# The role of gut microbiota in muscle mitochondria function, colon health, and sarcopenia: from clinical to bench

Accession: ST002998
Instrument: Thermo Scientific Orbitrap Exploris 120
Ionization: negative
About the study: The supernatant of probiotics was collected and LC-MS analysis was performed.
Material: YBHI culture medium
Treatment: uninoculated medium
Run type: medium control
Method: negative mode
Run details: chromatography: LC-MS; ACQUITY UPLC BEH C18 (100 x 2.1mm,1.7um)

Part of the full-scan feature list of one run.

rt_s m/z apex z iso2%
128 312.2 6.4e5 - -
128 231.1 5.9e5 - -
128 645.4 3.7e5 - -
128 454.3 3.4e5 - -
128 792.4 2.7e5 - -
128 437.2 2.4e5 - -
128 711.4 2.3e5 - -
128 600.3 2.0e5 - -
128 608.3 1.9e5 1 -
128 577.3 1.8e5 - -
128 642.3 1.5e5 - -
129 306.2 2.3e6 1 -
129 336.2 1.6e6 1 -
129 535.2 1.3e6 1 -
129 249.1 9.4e5 - -
129 381.1 8.8e5 - -
129 413.2 6.6e5 1 -
129 338.2 5.3e5 - -
129 193.1 5.0e5 - -
129 246.1 4.5e5 - -
129 568.3 4.4e5 - -
129 536.2 3.5e5 - -
129 349.1 3.5e5 - -
129 612.3 3.3e5 1 -
129 771.4 3.0e5 - -
129 624.3 2.7e5 1 -
129 574.2 2.5e5 - -
129 571.1 1.7e5 - -
129 557.1 1.7e5 - -
129 797.4 1.7e5 1 -
130 362.2 1.6e6 1 -
130 356.1 1.1e6 1 -
130 387.2 1.0e6 - -
130 272.2 7.1e5 - -
130 693.4 6.3e5 - -
130 586.3 6.1e5 1 -
130 539.3 5.9e5 - -
130 588.3 5.9e5 1 -
130 471.2 5.0e5 - -
130 350.2 4.7e5 - -
130 614.3 4.0e5 - -
130 595.3 2.6e5 - -
130 566.3 2.0e5 - -
130 601.4 2.0e5 - -
130 746.4 1.9e5 - -
130 632.3 1.6e5 - -
130 311.1 1.5e6 1 -
130 245.1 8.8e5 - -
130 459.2 5.5e5 - -
130 576.3 4.5e5 - -
130 446.2 2.9e5 - -
130 483.2 2.9e5 - -
130 641.4 2.7e5 - -
130 582.3 1.8e5 - -
130 124.0 1.5e5 - -
131 227.1 1.6e6 - -
131 779.4 1.3e6 1 -
131 541.2 1.0e6 1 -
131 543.2 9.4e5 - -
131 596.3 8.6e5 - -
131 701.4 6.3e5 1 -
131 390.1 4.9e5 - -
131 620.3 4.8e5 - -
131 370.2 3.0e5 - -
131 569.3 3.0e5 - -
131 640.3 2.9e5 - -
131 171.1 1.8e5 - -
132 832.4 6.3e5 - -
132 257.2 4.8e5 - -
132 252.1 4.7e5 - -
132 685.4 4.5e5 - -
132 621.3 4.2e5 - -
132 590.3 3.6e5 - -
132 715.3 3.5e5 - -
132 638.3 2.6e5 - -
132 468.3 1.8e5 - -
132 528.3 1.6e5 - -
132 254.1 1.4e5 - -
132 92.0 2.4e6 - -
132 438.2 2.3e6 - -
132 201.0 1.3e6 - -
132 765.4 1.1e6 1 -
132 606.3 1.0e6 1 -
132 594.3 7.3e5 - -
132 71.0 5.0e5 - -
132 385.2 4.5e5 - -
132 190.1 4.5e5 - -
132 530.3 3.6e5 - -
132 705.4 3.0e5 - -
133 403.2 1.8e6 - -
133 439.3 1.6e6 1 -
133 498.2 9.7e5 1 -
133 750.4 7.6e5 1 -
133 659.3 5.9e5 - -
133 144.1 4.9e5 - -
133 655.4 3.9e5 1 -
133 325.1 3.7e5 - -
133 475.2 3.4e5 1 -
133 703.4 2.8e5 - -
134 671.4 1.7e6 - -
